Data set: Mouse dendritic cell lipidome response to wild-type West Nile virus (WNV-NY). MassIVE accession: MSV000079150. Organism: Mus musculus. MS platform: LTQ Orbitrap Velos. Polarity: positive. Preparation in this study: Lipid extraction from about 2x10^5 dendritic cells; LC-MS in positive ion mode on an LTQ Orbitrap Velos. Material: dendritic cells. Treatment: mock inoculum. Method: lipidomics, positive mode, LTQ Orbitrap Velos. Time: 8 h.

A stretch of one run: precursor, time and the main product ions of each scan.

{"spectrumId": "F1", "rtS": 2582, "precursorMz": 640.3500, "Mz": [311.328, 387.970, 425.390, 433.246, 434.309, 461.491, 481.695, 505.507, 528.231, 555.282, 559.520, 561.612, 576.581, 577.571, 582.453, 583.333, 584.305, 585.479, 597.219, 621.952, 622.801, 623.457], "i": [45, 63, 32, 274, 180, 37, 39, 42, 43, 42, 48, 31, 49, 85, 36, 193, 757, 80, 34, 43, 301, 999]}

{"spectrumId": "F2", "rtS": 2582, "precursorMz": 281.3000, "Mz": [99.116, 109.142, 125.069, 139.065, 149.087, 153.138, 154.202, 157.053, 166.189, 167.207, 175.122, 179.096, 191.128, 198.188, 199.087, 223.198, 226.255, 246.280, 247.275, 263.200, 264.252, 265.256], "i": [23, 62, 24, 62, 39, 40, 36, 29, 49, 35, 30, 55, 24, 54, 35, 23, 29, 663, 426, 200, 999, 901]}

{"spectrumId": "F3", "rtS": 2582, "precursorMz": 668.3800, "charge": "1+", "Mz": [223.054, 271.209, 272.212, 279.117, 280.120, 335.180, 336.184, 337.186, 434.160, 454.130, 455.132, 509.189, 510.194, 511.196, 566.258, 567.259, 622.320, 623.323], "i": [20, 21, 24, 36, 34, 34, 55, 29, 24, 29, 32, 34, 158, 242, 44, 124, 108, 999]}

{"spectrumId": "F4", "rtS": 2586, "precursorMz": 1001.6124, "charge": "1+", "Mz": [339.330, 542.539, 590.723, 596.199, 617.690, 643.540, 717.535, 736.648, 761.623, 793.774, 795.642, 805.872, 810.818, 867.621, 885.172, 915.679, 916.942, 922.639, 935.898, 950.051, 956.909, 983.781], "i": [266, 384, 389, 641, 813, 546, 632, 777, 775, 273, 569, 296, 327, 396, 368, 278, 835, 273, 999, 543, 457, 982]}

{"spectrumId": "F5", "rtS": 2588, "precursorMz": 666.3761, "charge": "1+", "Mz": [215.145, 223.054, 271.209, 279.117, 335.180, 433.159, 453.128, 509.190, 565.254, 621.317], "i": [31, 34, 70, 85, 102, 42, 67, 384, 172, 999]}

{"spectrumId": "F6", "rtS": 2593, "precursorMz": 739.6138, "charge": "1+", "Mz": [91.922, 92.023, 100.883, 135.129, 142.067, 159.839, 265.818, 283.855, 285.803, 331.402, 341.055, 348.034, 349.684, 481.239, 533.284, 537.902, 541.828, 549.256, 623.328], "i": [311, 294, 278, 333, 346, 323, 326, 376, 323, 301, 346, 377, 304, 307, 999, 327, 346, 433, 295]}

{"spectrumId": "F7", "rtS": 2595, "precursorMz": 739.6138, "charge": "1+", "Mz": [369.356, 457.205, 465.402, 496.226, 522.143, 532.473, 533.415, 534.267, 548.782, 549.465, 550.405, 652.494, 665.639, 679.459, 682.350, 683.462, 684.426, 689.429, 719.853, 721.335, 722.382, 731.525], "i": [85, 167, 167, 84, 340, 186, 492, 107, 151, 448, 167, 137, 134, 132, 110, 999, 114, 90, 139, 184, 543, 218]}

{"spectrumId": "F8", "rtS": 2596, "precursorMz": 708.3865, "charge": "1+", "Mz": [273.888, 621.344, 622.003, 650.250, 652.404, 663.510, 664.559, 667.255, 691.548], "i": [20, 999, 78, 21, 26, 795, 29, 358, 21]}

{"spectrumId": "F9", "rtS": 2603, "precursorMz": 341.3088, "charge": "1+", "Mz": [81.095, 83.094, 95.061, 97.103, 109.076, 111.146, 123.083, 125.151, 137.075, 151.139, 153.160, 165.093, 167.183, 179.223, 193.244, 249.255, 265.222, 267.268, 285.293, 341.305], "i": [189, 106, 326, 307, 249, 197, 197, 67, 134, 67, 34, 39, 26, 31, 28, 135, 32, 518, 999, 221]}

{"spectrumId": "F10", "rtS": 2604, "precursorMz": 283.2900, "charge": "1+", "Mz": [95.108, 109.135, 128.099, 149.130, 163.147, 164.135, 170.195, 178.200, 184.237, 192.112, 227.207, 247.255, 248.265, 265.267, 266.264], "i": [22, 21, 23, 20, 23, 23, 21, 28, 21, 23, 22, 88, 601, 165, 999]}

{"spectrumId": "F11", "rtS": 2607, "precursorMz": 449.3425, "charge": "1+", "Mz": [159.043, 179.075, 181.173, 182.028, 183.151, 281.185, 306.068, 309.308, 319.393, 375.321, 377.339, 393.134, 395.294, 403.444, 404.478, 408.206, 413.420, 430.718, 431.447, 432.432, 433.280, 439.880], "i": [35, 67, 47, 36, 45, 43, 36, 43, 40, 48, 34, 264, 64, 56, 69, 49, 81, 178, 999, 209, 72, 40]}

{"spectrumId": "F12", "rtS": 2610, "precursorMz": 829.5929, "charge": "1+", "Mz": [175.062, 219.153, 471.201, 490.297, 532.130, 544.797, 545.577, 551.704, 559.812, 571.612, 572.580, 573.649, 577.307, 601.570, 728.556, 769.538, 770.600, 784.277, 785.474, 808.545, 811.435, 812.651], "i": [32, 999, 42, 35, 88, 39, 57, 32, 71, 60, 54, 260, 36, 35, 46, 58, 29, 64, 62, 32, 86, 136]}
